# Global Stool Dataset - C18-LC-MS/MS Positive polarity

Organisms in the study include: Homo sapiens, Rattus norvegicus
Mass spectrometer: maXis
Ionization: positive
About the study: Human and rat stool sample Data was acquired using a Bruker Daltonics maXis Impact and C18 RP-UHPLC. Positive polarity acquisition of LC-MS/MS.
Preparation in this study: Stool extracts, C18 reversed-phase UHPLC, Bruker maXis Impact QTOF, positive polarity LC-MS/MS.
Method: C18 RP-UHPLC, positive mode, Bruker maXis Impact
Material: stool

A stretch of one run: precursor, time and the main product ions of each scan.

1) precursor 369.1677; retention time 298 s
"m/z","Int."
"158.098","1000"
"369.167","870"
"300.108","798"
"144.082","494"
"301.111","176"
"210.130","138"
"159.101","138"
"294.140","101"
"145.087","73"
"180.104","68"
"156.081","63"
"198.128","59"
"120.081","59"
"143.075","58"
"166.091","51"
"302.110","46"
"130.066","46"
"241.126","46"
"164.070","45"
"182.097","45"
"298.093","44"
"116.073","40"
"148.113","40"
"211.133","40"
"319.167","38"
"286.093","38"
"202.083","37"
"157.092","36"

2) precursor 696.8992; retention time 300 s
"m/z","Int."
"133.086","1000"
"177.111","598"
"481.264","413"
"437.237","409"
"393.210","389"
"525.290","328"
"349.184","294"
"305.158","269"
"569.316","219"
"243.123","192"
"331.174","188"
"261.132","179"
"287.147","171"
"283.174","146"
"239.149","140"
"155.069","139"
"166.092","137"
"111.045","131"
"613.339","130"
"173.082","121"
"217.105","119"
"175.098","118"
"131.070","117"
"419.227","107"
"199.098","106"
"137.061","104"
"482.271","95"
"180.100","94"

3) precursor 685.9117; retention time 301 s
"m/z","Int."
"133.086","1000"
"481.261","447"
"437.237","433"
"177.112","431"
"393.210","316"
"305.158","270"
"349.184","263"
"525.290","244"
"261.131","222"
"229.153","220"
"155.071","206"
"569.314","175"
"283.174","164"
"217.104","160"
"243.122","147"
"180.103","138"
"438.240","134"
"303.171","133"
"287.149","121"
"526.295","120"
"111.044","117"
"215.138","117"
"239.150","109"
"375.198","106"
"134.091","105"
"195.123","103"
"173.091","101"
"244.128","98"

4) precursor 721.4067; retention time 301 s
"m/z","Int."
"718.380","1000"
"133.085","757"
"718.884","529"
"719.384","328"
"213.123","308"
"177.112","296"
"437.233","194"
"719.884","186"
"305.155","172"
"481.260","164"
"393.209","159"
"525.285","150"
"349.182","139"
"287.146","136"
"375.200","119"
"261.130","114"
"155.069","102"
"137.058","93"
"199.180","86"
"131.068","85"
"221.137","83"
"419.225","81"
"507.280","81"
"178.115","79"
"113.059","78"
"569.311","77"
"166.087","76"
"180.102","75"

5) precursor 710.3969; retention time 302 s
"m/z","Int."
"133.085","1000"
"481.262","479"
"437.235","440"
"177.111","401"
"393.206","394"
"305.155","390"
"525.286","355"
"349.181","330"
"247.144","300"
"155.069","282"
"261.129","273"
"199.095","253"
"287.149","213"
"180.101","201"
"221.137","182"
"438.238","179"
"120.081","151"
"394.210","148"
"569.311","146"
"243.122","146"
"283.172","141"
"137.059","134"
"331.172","133"
"111.043","132"
"219.148","132"
"411.151","125"
"327.197","123"
"503.243","121"

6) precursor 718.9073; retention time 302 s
"m/z","Int."
"133.086","1000"
"177.111","475"
"481.258","385"
"525.287","382"
"305.156","381"
"287.146","350"
"393.207","338"
"437.235","305"
"349.181","299"
"569.314","257"
"261.128","237"
"155.070","212"
"243.123","208"
"463.248","180"
"175.094","177"
"283.173","160"
"213.119","159"
"331.175","152"
"419.227","149"
"137.058","147"
"134.090","135"
"111.044","132"
"144.077","124"
"120.081","123"
"375.198","122"
"239.149","120"
"178.115","116"
"371.230","115"

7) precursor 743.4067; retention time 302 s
"m/z","Int."
"743.403","1000"
"133.085","385"
"177.111","239"
"740.396","229"
"740.894","182"
"481.259","139"
"741.395","126"
"199.095","91"
"569.311","88"
"331.173","85"
"393.208","84"
"525.286","83"
"305.157","76"
"287.148","75"
"261.130","74"
"180.100","72"
"349.183","67"
"137.060","58"
"437.237","56"
"136.076","55"
"134.086","54"
"155.070","46"
"283.173","46"
"116.070","45"
"327.198","45"
"221.137","44"
"741.897","43"
"178.112","43"

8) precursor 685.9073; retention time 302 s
"m/z","Int."
"133.086","1000"
"177.112","582"
"481.262","549"
"393.207","536"
"180.100","468"
"525.284","438"
"437.238","370"
"303.170","356"
"305.153","337"
"349.179","334"
"261.132","327"
"327.202","294"
"215.138","289"
"229.154","287"
"131.069","276"
"166.090","271"
"375.198","267"
"113.059","258"
"342.196","246"
"159.089","244"
"287.143","234"
"199.098","224"
"482.262","216"
"137.059","212"
"144.075","207"
"301.156","207"
"120.079","200"
"111.043","198"

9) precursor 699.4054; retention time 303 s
"m/z","Int."
"133.085","1000"
"177.111","606"
"696.368","241"
"137.058","214"
"243.121","172"
"199.093","144"
"696.871","144"
"697.373","138"
"155.068","137"
"287.144","133"
"331.174","119"
"134.089","117"
"327.199","115"
"180.102","114"
"181.086","111"
"175.096","105"
"113.059","103"
"111.043","101"
"239.148","101"
"283.172","101"
"393.206","92"
"195.121","91"
"99.044","89"
"120.081","88"
"178.114","87"
"131.070","86"
"375.201","84"
"166.087","83"

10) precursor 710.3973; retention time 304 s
"m/z","Int."
"133.085","1000"
"437.234","690"
"481.260","527"
"393.207","463"
"349.181","439"
"525.286","426"
"569.311","419"
"177.111","417"
"261.127","404"
"305.155","378"
"180.101","228"
"178.115","216"
"199.097","205"
"613.338","199"
"438.234","195"
"306.158","188"
"217.104","187"
"120.080","178"
"411.150","176"
"394.210","174"
"331.174","164"
"221.135","161"
"243.120","157"
"287.144","154"
"134.090","150"
"155.072","144"
"526.283","140"
"239.147","140"

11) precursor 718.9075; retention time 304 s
"m/z","Int."
"133.086","1000"
"177.111","607"
"437.235","323"
"481.261","322"
"525.286","260"
"393.206","258"
"349.181","219"
"305.156","216"
"261.127","212"
"137.058","185"
"217.104","149"
"199.097","147"
"243.123","146"
"221.136","133"
"155.070","131"
"287.147","128"
"157.084","120"
"239.146","118"
"180.099","117"
"136.074","115"
"175.094","114"
"526.289","114"
"375.199","109"
"482.264","108"
"569.311","105"
"283.176","102"
"131.069","100"
"110.069","90"

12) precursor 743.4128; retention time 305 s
"m/z","Int."
"743.405","1000"
"740.392","313"
"133.086","203"
"741.396","161"
"740.896","156"
"481.260","98"
"177.112","71"
"393.207","62"
"349.181","60"
"437.237","59"
"525.287","58"
"261.131","40"
"305.157","35"
"137.059","35"
"741.901","34"
"155.069","31"
"175.095","29"
"526.286","29"
"569.312","27"
"199.096","25"
"217.103","24"
"180.101","24"
"331.175","23"
"166.088","23"
"350.181","23"
"144.076","21"
"482.263","21"
"239.148","21"

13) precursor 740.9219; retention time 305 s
"m/z","Int."
"133.086","1000"
"177.112","348"
"481.261","318"
"525.285","241"
"437.234","225"
"305.156","207"
"349.183","207"
"393.210","201"
"287.147","170"
"569.313","165"
"261.129","164"
"221.137","145"
"419.220","139"
"155.070","131"
"175.095","128"
"303.169","128"
"375.199","118"
"180.102","112"
"111.042","112"
"131.070","108"
"134.089","108"
"331.173","106"
"482.261","105"
"239.146","105"
"199.096","91"
"438.239","88"
"613.338","88"
"166.088","84"

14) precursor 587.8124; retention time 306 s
"m/z","Int."
"215.138","1000"
"245.127","328"
"201.122","231"
"358.212","147"
"216.141","140"
"217.134","117"
"244.129","104"
"226.118","101"
"129.102","91"
"229.154","77"
"489.249","70"
"229.117","67"
"104.052","65"
"180.102","56"
"120.081","54"
"202.126","50"
"169.133","50"
"246.132","46"
"346.178","41"
"359.214","40"
"156.102","39"
"227.117","38"
"218.137","34"
"441.282","33"
"486.307","32"
"183.111","32"
"344.148","31"
"303.168","27"

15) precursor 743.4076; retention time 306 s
"m/z","Int."
"743.403","1000"
"133.085","214"
"740.393","193"
"740.895","164"
"177.110","144"
"481.261","87"
"741.396","81"
"437.233","79"
"393.210","78"
"525.286","66"
"261.131","58"
"569.311","49"
"349.180","48"
"155.070","47"
"741.894","44"
"180.101","42"
"287.147","37"
"305.157","35"
"482.264","34"
"331.173","32"
"199.097","32"
"303.169","31"
"327.200","31"
"463.251","30"
"419.230","29"
"526.286","28"
"175.095","27"
"113.060","27"

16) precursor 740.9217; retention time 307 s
"m/z","Int."
"133.085","1000"
"177.111","372"
"481.259","364"
"393.209","234"
"525.287","195"
"437.234","189"
"155.069","185"
"349.184","176"
"261.131","159"
"569.314","156"
"283.177","151"
"180.101","146"
"305.156","143"
"137.060","123"
"463.257","122"
"166.087","97"
"331.173","95"
"175.095","94"
"419.226","93"
"243.120","93"
"195.120","80"
"134.089","78"
"199.097","77"
"303.167","74"
"99.044","71"
"438.248","70"
"459.274","70"
"287.146","68"

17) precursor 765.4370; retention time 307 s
"m/z","Int."
"133.085","1000"
"762.406","772"
"762.909","498"
"177.112","443"
"180.102","288"
"763.410","286"
"525.287","261"
"393.208","244"
"437.235","244"
"137.060","222"
"481.259","217"
"261.131","207"
"215.136","199"
"569.313","182"
"131.068","176"
"349.183","161"
"303.166","157"
"305.156","153"
"229.154","144"
"155.069","136"
"221.136","132"
"134.090","131"
"613.337","118"
"463.259","115"
"217.102","111"
"507.276","111"
"136.075","108"
"265.159","106"

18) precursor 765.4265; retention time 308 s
"m/z","Int."
"765.422","1000"
"133.086","185"
"762.414","178"
"762.914","152"
"763.416","109"
"177.113","105"
"481.262","75"
"763.911","60"
"305.157","56"
"569.316","53"
"393.210","50"
"437.238","49"
"180.102","49"
"525.289","49"
"303.171","41"
"175.098","37"
"349.185","37"
"261.129","33"
"137.059","33"
"243.125","31"
"613.341","31"
"229.154","28"
"331.177","27"
"287.152","27"
"482.267","25"
"187.106","23"
"217.107","22"
"239.150","21"

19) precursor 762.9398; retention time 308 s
"m/z","Int."
"133.086","1000"
"177.112","549"
"525.288","403"
"437.236","396"
"393.211","320"
"349.182","308"
"481.265","293"
"569.315","259"
"303.170","241"
"180.100","226"
"305.156","226"
"136.077","198"
"261.130","181"
"239.151","175"
"526.295","172"
"463.254","172"
"120.081","156"
"287.146","153"
"131.070","152"
"375.201","147"
"229.154","145"
"243.123","142"
"482.266","141"
"438.241","141"
"134.090","137"
"178.116","136"
"301.154","136"
"95.050","133"

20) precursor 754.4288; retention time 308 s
"m/z","Int."
"133.087","1000"
"177.112","692"
"437.235","529"
"525.290","368"
"349.184","360"
"481.265","354"
"393.214","352"
"305.159","293"
"569.316","287"
"175.096","279"
"134.089","242"
"261.128","241"
"369.225","227"
"613.344","203"
"155.072","186"
"217.107","168"
"166.088","154"
"303.170","153"
"526.291","153"
"371.231","149"
"129.102","146"
"239.149","146"
"482.259","146"
"131.069","144"
"111.044","143"
"120.078","134"
"570.313","130"
"415.230","130"

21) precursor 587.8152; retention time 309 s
"m/z","Int."
"215.139","1000"
"201.123","305"
"180.101","266"
"217.137","239"
"229.154","188"
"120.081","185"
"245.129","164"
"166.087","162"
"169.132","147"
"244.130","131"
"216.142","118"
"129.103","112"
"165.093","90"
"358.216","88"
"229.117","81"
"156.076","80"
"227.105","79"
"104.055","78"
"299.135","78"
"301.152","77"
"454.230","74"
"343.168","73"
"359.210","73"
"289.151","71"
"207.109","67"
"226.119","66"
"246.130","66"
"518.239","66"

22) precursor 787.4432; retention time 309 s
"m/z","Int."
"787.435","1000"
"133.086","412"
"784.425","235"
"177.111","191"
"785.426","158"
"784.925","136"
"131.070","111"
"437.238","102"
"525.291","98"
"349.182","97"
"393.209","81"
"657.372","78"
"180.101","76"
"785.935","75"
"243.122","73"
"481.267","72"
"419.225","71"
"120.080","67"
"155.070","65"
"466.232","64"
"303.171","60"
"175.095","59"
"331.131","55"
"569.316","55"
"261.130","52"
"283.172","52"
"331.179","51"
"137.060","49"

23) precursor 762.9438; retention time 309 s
"m/z","Int."
"133.087","1000"
"177.114","470"
"180.103","347"
"525.293","347"
"569.315","339"
"437.240","329"
"481.265","327"
"393.212","323"
"613.344","273"
"303.172","238"
"349.187","235"
"287.151","200"
"131.072","184"
"305.159","170"
"137.061","164"
"331.179","157"
"199.095","151"
"526.295","137"
"175.099","130"
"261.134","130"
"283.176","128"
"155.070","126"
"221.139","123"
"243.123","121"
"136.078","116"
"210.122","113"
"130.065","111"
"482.269","107"

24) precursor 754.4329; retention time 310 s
"m/z","Int."
"133.087","1000"
"177.113","413"
"180.102","405"
"481.266","326"
"437.240","318"
"199.098","271"
"349.189","262"
"393.216","258"
"303.174","251"
"525.294","239"
"305.161","227"
"129.105","218"
"137.060","218"
"155.071","210"
"569.318","208"
"261.129","204"
"419.235","197"
"301.163","192"
"157.090","182"
"175.096","181"
"591.314","181"
"136.075","179"
"463.254","176"
"217.104","175"
"188.107","172"
"415.253","167"
"134.092","165"
"482.270","161"

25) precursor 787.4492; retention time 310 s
"m/z","Int."
"787.439","1000"
"133.086","282"
"784.428","179"
"784.931","176"
"177.113","138"
"525.293","114"
"785.433","107"
"349.186","93"
"437.241","93"
"481.267","80"
"393.217","80"
"569.314","75"
"785.934","63"
"305.159","58"
"180.105","57"
"482.271","51"
"303.172","47"
"261.134","43"
"136.077","42"
"155.070","40"
"613.343","40"
"199.097","39"
"221.137","39"
"166.090","38"
"375.203","38"
"217.106","37"
"507.284","37"
"394.218","37"

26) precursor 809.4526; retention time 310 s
"m/z","Int."
"809.450","1000"
"133.087","405"
"177.112","222"
"807.443","182"
"806.446","171"
"806.939","156"
"525.295","121"
"394.220","120"
"569.320","118"
"221.140","115"
"481.259","107"
"175.098","96"
"180.102","92"
"265.169","89"
"187.108","87"
"309.194","85"
"136.077","83"
"261.135","83"
"305.159","83"
"419.232","80"
"217.107","79"
"155.075","78"
"371.230","75"
"332.188","71"
"304.167","70"
"416.246","69"
"353.188","69"
"349.188","68"

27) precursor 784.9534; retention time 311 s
"m/z","Int."
"133.086","1000"
"177.112","534"
"481.263","349"
"525.289","327"
"437.236","310"
"349.185","281"
"393.212","254"
"305.156","250"
"569.317","248"
"261.133","240"
"283.176","188"
"507.285","158"
"166.089","152"
"229.155","138"
"180.105","136"
"221.140","134"
"345.144","131"
"134.088","126"
"657.366","123"
"415.258","122"
"291.171","118"
"303.171","117"
"137.063","109"
"131.073","108"
"482.270","108"
"331.175","106"
"155.072","104"
"327.201","103"

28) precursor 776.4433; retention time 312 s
"m/z","Int."
"133.087","1000"
"177.113","770"
"349.184","756"
"393.210","681"
"303.050","607"
"437.235","602"
"180.101","564"
"481.264","542"
"569.310","453"
"305.159","416"
"526.297","389"
"525.289","385"
"371.227","344"
"137.060","343"
"244.093","292"
"111.046","290"
"175.097","281"
"261.134","275"
"463.257","275"
"482.272","263"
"178.118","250"
"331.182","243"
"156.077","228"
"221.137","228"
"375.209","218"
"271.155","215"
"213.114","213"
"215.141","213"

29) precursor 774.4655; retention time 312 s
"m/z","Int."
"133.086","1000"
"569.309","366"
"525.288","345"
"177.113","326"
"303.051","322"
"311.176","302"
"481.265","291"
"91.047","263"
"437.238","252"
"180.103","244"
"159.090","240"
"169.134","227"
"287.151","225"
"305.160","223"
"393.208","221"
"178.114","219"
"137.058","213"
"418.213","213"
"371.230","183"
"136.076","175"
"463.262","175"
"613.344","175"
"375.202","174"
"591.307","169"
"120.082","168"
"329.185","167"
"657.364","167"
"280.131","160"

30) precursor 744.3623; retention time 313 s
"m/z","Int."
"180.102","1000"
"303.171","741"
"304.174","145"
"317.114","129"
"181.105","90"
"442.198","60"
"133.086","33"
"301.154","29"
"318.117","29"
"136.075","25"
"124.077","24"
"138.091","24"
"443.198","23"
"229.120","20"

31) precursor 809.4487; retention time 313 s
"m/z","Int."
"809.445","1000"
"806.442","157"
"806.940","155"
"133.086","131"
"525.283","96"
"437.236","84"
"177.112","79"
"569.320","68"
"393.211","66"
"807.436","65"
"303.169","52"
"419.229","45"
"155.071","43"
"199.095","43"
"136.074","41"
"481.265","40"
"120.082","40"
"613.340","39"
"305.155","37"
"570.315","36"
"349.185","36"
"180.101","35"
"215.139","34"
"526.294","34"
"807.948","34"
"287.151","33"
"261.132","33"
"229.118","33"

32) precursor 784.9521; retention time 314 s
"m/z","Int."
"133.086","1000"
"177.111","645"
"180.101","338"
"131.070","256"
"303.169","237"
"481.262","230"
"134.089","203"
"175.096","191"
"304.174","185"
"137.058","184"
"221.138","179"
"157.083","171"
"437.233","168"
"331.179","168"
"375.202","167"
"371.224","165"
"507.273","164"
"662.368","154"
"219.122","153"
"201.127","152"
"243.121","147"
"551.295","142"
"155.072","141"
"569.314","138"
"613.338","136"
"166.090","129"
"438.239","128"
"305.155","126"

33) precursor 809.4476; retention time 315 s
"m/z","Int."
"809.442","1000"
"133.086","347"
"177.111","142"
"806.435","135"
"180.101","116"
"807.438","114"
"806.931","110"
"481.259","98"
"393.208","97"
"120.079","96"
"525.292","91"
"569.310","77"
"175.099","72"
"303.166","71"
"349.179","68"
"305.156","59"
"613.337","59"
"136.074","53"
"217.103","53"
"526.293","51"
"437.236","50"
"166.087","50"
"229.120","48"
"131.075","45"
"761.254","45"
"299.134","44"
"327.193","42"
"331.171","42"

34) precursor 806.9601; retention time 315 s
"m/z","Int."
"133.085","1000"
"177.110","897"
"349.184","408"
"393.204","374"
"229.151","355"
"180.101","315"
"287.149","284"
"175.095","272"
"481.260","269"
"173.128","265"
"201.118","261"
"383.231","251"
"155.072","234"
"430.333","230"
"613.334","227"
"136.077","214"
"228.132","214"
"230.112","203"
"437.235","200"
"185.090","195"
"525.280","195"
"303.172","192"
"305.162","192"
"159.088","187"
"181.087","178"
"299.148","171"
"585.274","171"
"681.356","171"

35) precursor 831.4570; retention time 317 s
"m/z","Int."
"831.455","1000"
"133.085","374"
"303.167","316"
"180.100","270"
"177.112","157"
"829.444","145"
"430.333","127"
"569.305","124"
"828.952","123"
"349.187","121"
"393.210","113"
"136.076","108"
"304.167","86"
"481.260","85"
"828.445","81"
"181.103","71"
"614.336","71"
"482.265","70"
"437.227","70"
"525.276","69"
"283.179","67"
"261.127","66"
"287.145","66"
"613.340","65"
"159.092","64"
"327.200","64"
"419.219","63"
"305.155","62"

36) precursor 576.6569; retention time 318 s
"m/z","Int."
"180.100","1000"
"343.162","513"
"143.116","481"
"166.084","459"
"229.116","435"
"437.232","424"
"300.153","410"
"133.083","361"
"574.638","355"
"129.101","349"
"470.251","342"
"230.122","328"
"450.176","326"
"345.215","319"
"569.310","319"
"116.070","301"
"574.974","301"
"201.120","285"
"373.165","285"
"111.044","281"
"321.116","281"
"525.293","278"
"263.133","271"
"303.165","263"
"260.085","259"
"171.115","256"
"136.074","249"
"255.149","241"

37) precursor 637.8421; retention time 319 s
"m/z","Int."
"229.154","1000"
"355.160","293"
"226.119","209"
"185.165","166"
"230.156","157"
"345.146","146"
"120.080","141"
"333.155","140"
"180.101","136"
"356.161","99"
"398.240","97"
"285.155","83"
"186.085","78"
"583.307","74"
"343.164","73"
"203.118","71"
"258.105","70"
"198.123","68"
"228.138","66"
"213.162","65"
"480.216","62"
"305.161","62"
"502.224","60"
"352.167","56"
"303.167","55"
"545.305","54"
"338.134","53"
"205.094","52"

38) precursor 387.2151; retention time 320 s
"m/z","Int."
"124.075","1000"
"343.163","616"
"126.091","555"
"262.106","524"
"325.156","339"
"344.170","337"
"254.117","315"
"180.098","286"
"183.118","263"
"125.081","250"
"380.164","242"
"138.090","239"
"106.066","235"
"200.106","229"
"137.057","226"
"297.155","216"
"166.086","215"
"323.135","203"
"125.107","201"
"309.151","196"
"326.084","196"
"222.098","191"
"127.094","184"
"253.165","182"
"355.165","182"
"382.152","182"
"169.103","181"
"293.122","181"

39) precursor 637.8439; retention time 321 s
"m/z","Int."
"229.154","1000"
"345.143","242"
"180.101","237"
"226.118","224"
"355.161","223"
"186.087","186"
"333.154","167"
"185.165","155"
"343.167","140"
"120.079","130"
"230.158","127"
"132.101","126"
"209.091","125"
"181.097","105"
"502.236","100"
"480.223","96"
"288.140","94"
"583.309","93"
"227.123","91"
"346.145","86"
"213.157","81"
"305.163","80"
"341.218","79"
"129.105","74"
"452.223","74"
"166.089","72"
"352.167","72"
"258.106","71"

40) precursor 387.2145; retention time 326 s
"m/z","Int."
"124.075","1000"
"343.167","867"
"126.091","506"
"125.083","499"
"159.117","499"
"180.101","499"
"131.085","491"
"262.107","475"
"257.081","454"
"324.671","420"
"166.085","389"
"128.106","371"
"294.142","371"
"181.102","363"
"363.134","363"
"263.112","355"
"255.121","345"
"121.097","342"
"211.121","334"
"169.098","329"
"342.164","329"
"130.087","326"
"253.092","326"
"243.132","319"
"173.098","316"
"195.106","316"
"151.115","308"
"295.147","300"

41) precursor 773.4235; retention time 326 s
"m/z","Int."
"773.420","1000"
"430.329","834"
"133.087","590"
"180.102","579"
"303.165","516"
"481.265","410"
"343.163","400"
"349.180","357"
"299.138","354"
"291.166","326"
"301.151","321"
"525.290","302"
"393.208","283"
"756.399","274"
"158.093","272"
"456.208","271"
"221.142","269"
"166.086","257"
"120.082","255"
"136.078","248"
"304.165","247"
"305.156","234"
"233.163","231"
"143.070","228"
"613.340","224"
"468.245","222"
"181.102","207"
"431.337","205"

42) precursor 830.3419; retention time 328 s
"m/z","Int."
"180.101","1000"
"303.169","830"
"304.172","269"
"403.097","239"
"528.179","157"
"181.106","148"
"430.330","98"
"246.124","93"
"129.101","89"
"215.135","61"
"404.103","60"
"529.189","57"
"136.077","49"
"277.093","48"
"431.332","47"
"591.315","46"
"219.149","42"
"343.163","41"
"145.059","41"
"138.091","41"
"391.093","40"
"175.093","40"
"301.148","40"
"380.117","39"
"359.113","38"
"124.078","37"
"177.111","37"
"379.181","37"

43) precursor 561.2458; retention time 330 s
"m/z","Int."
"180.102","1000"
"181.105","144"
"303.169","144"
"257.066","38"
"138.090","29"
"304.172","28"
"120.081","23"

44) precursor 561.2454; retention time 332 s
"m/z","Int."
"180.102","1000"
"181.105","145"
"303.169","143"
"257.066","74"
"304.172","41"
"343.167","40"
"124.076","37"
"166.085","25"
"120.080","24"
"301.152","22"

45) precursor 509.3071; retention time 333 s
"m/z","Int."
"239.137","1000"
"509.308","981"
"396.225","655"
"166.087","479"
"180.103","456"
"336.191","409"
"147.115","273"
"404.257","262"
"194.117","259"
"343.163","256"
"181.112","249"
"196.133","246"
"361.187","244"
"396.324","238"
"116.071","222"
"450.268","221"
"161.130","219"
"240.142","219"
"192.102","210"
"201.103","207"
"229.129","204"
"256.129","203"
"135.116","202"
"120.080","198"
"167.092","187"
"128.109","185"
"135.080","185"
"100.077","184"

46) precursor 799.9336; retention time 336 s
"m/z","Int."
"217.118","1000"
"355.259","782"
"373.271","752"
"180.099","749"
"171.114","535"
"357.175","451"
"143.116","363"
"470.257","363"
"356.265","310"
"157.130","296"
"133.086","294"
"191.122","292"
"374.278","287"
"129.100","271"
"303.173","271"
"337.247","271"
"136.075","260"
"229.118","253"
"373.169","250"
"300.153","248"
"383.188","223"
"584.263","221"
"200.101","212"
"279.171","209"
"442.267","209"
"218.114","205"
"305.101","205"
"319.154","202"

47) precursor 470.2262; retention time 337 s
"m/z","Int."
"345.144","1000"
"346.148","344"
"343.165","245"
"166.085","218"
"180.101","201"
"344.162","143"
"142.025","88"
"468.241","87"
"267.116","81"
"431.269","73"
"171.111","67"
"467.229","67"
"162.095","62"
"285.130","62"
"468.301","61"
"124.074","57"
"309.128","56"
"452.194","56"
"147.112","55"
"245.115","55"
"107.086","54"
"253.190","53"
"454.177","53"
"229.124","52"
"195.090","52"
"216.101","51"
"110.070","51"
"184.112","51"

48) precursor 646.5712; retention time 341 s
"m/z","Int."
"180.101","1000"
"166.085","683"
"136.074","627"
"446.255","428"
"200.137","400"
"147.115","387"
"248.159","387"
"243.131","360"
"343.165","351"
"120.079","340"
"130.087","328"
"632.460","325"
"249.160","323"
"303.168","315"
"129.103","311"
"355.267","298"
"594.293","296"
"185.094","285"
"301.170","283"
"201.092","279"
"285.119","279"
"468.220","270"
"178.056","266"
"201.120","264"
"147.077","262"
"219.148","262"
"230.150","262"
"277.214","262"

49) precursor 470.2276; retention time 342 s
"m/z","Int."
"345.144","1000"
"346.147","221"
"343.162","187"
"179.118","154"
"180.101","118"
"317.142","69"
"453.340","68"
"162.093","68"
"437.314","59"
"126.089","57"
"455.329","56"
"124.075","56"
"166.085","55"
"347.150","51"
"344.169","48"
"181.101","45"
"281.125","42"
"136.072","42"
"129.102","41"
"327.132","39"
"253.158","38"
"125.074","36"
"241.150","36"
"120.084","35"
"284.125","35"
"468.300","35"
"173.108","34"
"142.028","34"

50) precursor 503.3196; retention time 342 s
"m/z","Int."
"257.184","1000"
"503.313","474"
"484.304","419"
"180.101","399"
"160.132","336"
"343.163","303"
"258.188","280"
"166.086","253"
"124.074","227"
"219.145","183"
"120.079","182"
"156.081","170"
"129.102","160"
"485.305","148"
"298.087","145"
"303.165","110"
"500.297","109"
"297.157","105"
"368.178","105"
"344.161","101"
"501.358","101"
"256.129","100"
"307.138","99"
"213.160","94"
"128.071","93"
"170.097","91"
"247.137","90"
"132.107","89"

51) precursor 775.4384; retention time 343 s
"m/z","Int."
"343.165","1000"
"591.317","952"
"592.319","583"
"344.166","214"
"180.101","174"
"466.234","150"
"593.324","148"
"485.278","119"
"215.135","113"
"229.158","110"
"129.103","96"
"467.240","92"
"166.087","79"
"303.113","73"
"136.074","72"
"303.171","70"
"120.080","69"
"360.187","64"
"294.178","64"
"486.284","63"
"304.172","59"
"156.082","58"
"303.136","55"
"327.201","55"
"159.090","53"
"773.380","51"
"426.194","49"
"423.135","49"
